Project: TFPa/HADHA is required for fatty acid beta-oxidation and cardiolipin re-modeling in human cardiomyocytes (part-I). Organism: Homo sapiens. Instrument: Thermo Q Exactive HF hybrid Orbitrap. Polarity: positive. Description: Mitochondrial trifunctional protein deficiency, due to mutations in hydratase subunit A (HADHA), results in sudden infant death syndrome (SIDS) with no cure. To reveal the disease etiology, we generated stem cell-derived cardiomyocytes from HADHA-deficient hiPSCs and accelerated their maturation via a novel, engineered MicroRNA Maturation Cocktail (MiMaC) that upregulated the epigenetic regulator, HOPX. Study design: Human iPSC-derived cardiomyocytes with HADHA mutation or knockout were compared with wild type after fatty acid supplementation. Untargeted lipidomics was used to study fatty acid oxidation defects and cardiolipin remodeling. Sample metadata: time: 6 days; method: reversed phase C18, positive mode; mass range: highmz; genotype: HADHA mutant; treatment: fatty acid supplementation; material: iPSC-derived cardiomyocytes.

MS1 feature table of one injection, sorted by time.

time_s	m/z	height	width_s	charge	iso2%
321	1530.1775	2.2e6	2	-	-
321	1625.1567	1.2e6	2	1	45
321	1452.0703	4.4e5	3	-	-
321	1901.9016	4.3e5	1	-	-
322	1536.1324	6.6e6	4	1	-
322	1906.4224	5.3e5	2	2	-
322	1908.4239	4.5e5	2	-	-
322	1907.9160	4.5e5	2	-	-
323	1539.6316	4.0e5	4	2	-
323	1520.1640	9.8e8	4	1	46
323	1542.1434	6.9e6	4	1	-
323	1460.1044	6.7e6	3	1	52
323	1520.3948	6.6e6	4	1	40
323	1519.9322	5.5e6	4	1	53
323	1600.1462	3.7e6	8	1	-
323	1520.4605	2.5e6	3	1	-
323	1531.6513	2.1e6	4	2	-
323	1520.8670	1.8e6	4	-	-
323	1899.9462	1.3e6	2	2	-
323	1520.8021	1.1e6	4	-	-
323	1505.1383	1.1e6	4	1	-
323	1477.1015	8.9e5	4	-	-
323	1919.4198	7.1e5	3	2	-
323	1542.6380	6.5e5	3	1	-
323	1520.7362	5.7e5	3	-	-
323	1491.1086	5.6e5	2	1	-
323	1435.0656	4.5e5	4	-	-
323	1921.9216	4.1e5	4	2	-
324	1910.9290	1.6e6	3	2	-
324	1915.4322	1.5e6	2	1	-
324	1915.9427	1.4e6	3	1	-
324	1595.2050	9.4e5	3	-	-
324	1547.6254	7.2e5	4	1	-
324	1955.9330	5.8e5	4	-	-
324	1929.9221	1.1e6	4	2	-
324	1925.9352	5.3e5	3	1	102
325	1550.1325	3.3e7	4	1	50
325	1555.1851	1.7e6	5	-	-
325	1559.1854	9.2e5	2	-	-
325	1515.1432	8.7e5	8	-	-
325	1926.4367	5.0e5	4	1	43
325	1924.4357	4.5e5	5	-	-
326	1570.1773	5.6e7	3	1	-
326	1580.1049	5.4e6	5	1	46
326	1541.0969	3.6e6	5	-	-
326	1502.1115	3.0e6	4	1	53
326	1955.4429	5.2e5	3	1	-
326	1546.1782	1.1e8	4	1	50
326	1533.0957	1.4e6	3	1	56
327	1568.1653	1.3e6	8	1	-
327	1547.4092	9.8e5	3	1	-
327	1516.0917	7.2e5	3	1	-
327	1606.1207	4.7e5	4	1	-
327	1576.1469	8.8e6	4	1	74
327	1620.1931	6.3e6	3	1	-
327	1602.1588	2.2e6	5	1	39
327	1532.0838	8.7e5	3	-	-
327	1956.9444	6.2e5	4	1	53
327	1626.1528	6.1e5	3	1	66
327	1593.1565	4.3e5	4	-	-
328	1572.1933	1.3e8	4	1	49
328	1596.1927	5.8e7	3	1	51
328	1537.1407	1.2e7	4	1	31
328	1622.2078	1.1e7	4	1	45
328	1536.1329	6.3e6	6	-	-
328	1560.1203	2.6e6	6	1	-
328	1646.2077	1.5e6	3	1	68
328	1540.0798	1.3e6	7	-	-
328	1572.4251	1.2e6	3	1	54
328	1558.1837	9.8e5	6	-	-
328	1618.1720	8.3e5	4	1	-
328	1587.1497	7.4e5	6	-	-
328	1596.4289	5.8e5	2	-	-
328	1584.2036	5.6e5	8	1	-
328	1567.1090	5.4e5	9	-	-
328	1589.1566	5.1e5	4	1	-
328	1957.4334	4.6e5	4	1	51
328	1281.8419	4.4e5	4	1	-
328	1573.5040	3.9e5	4	-	-
328	1525.1408	1.2e6	4	1	-
329	1594.1780	2.0e6	7	1	-
329	1519.2088	8.2e5	4	-	-
330	1605.1767	5.6e5	5	-	-
330	1554.1550	8.0e6	5	1	52
330	1528.1345	3.1e6	19	1	-
330	1558.0966	2.3e6	5	1	-
330	1518.0864	1.1e6	4	1	-
330	1534.1823	1.1e6	5	1	-
330	1584.0994	8.7e5	6	1	-
330	1498.1218	4.0e5	5	-	-
330	1508.1588	3.8e5	4	1	-
330	1346.0934	3.6e5	4	1	40
332	1557.1895	1.6e6	7	-	-
333	1580.2002	2.6e6	3	1	72
333	1576.2003	1.1e6	3	-	-
333	1504.1345	1.0e7	4	1	43
333	1599.2156	6.8e6	4	1	18
333	1478.1175	2.4e6	4	1	-
333	1514.1436	1.3e6	4	-	-
333	1444.0737	1.1e6	4	-	-
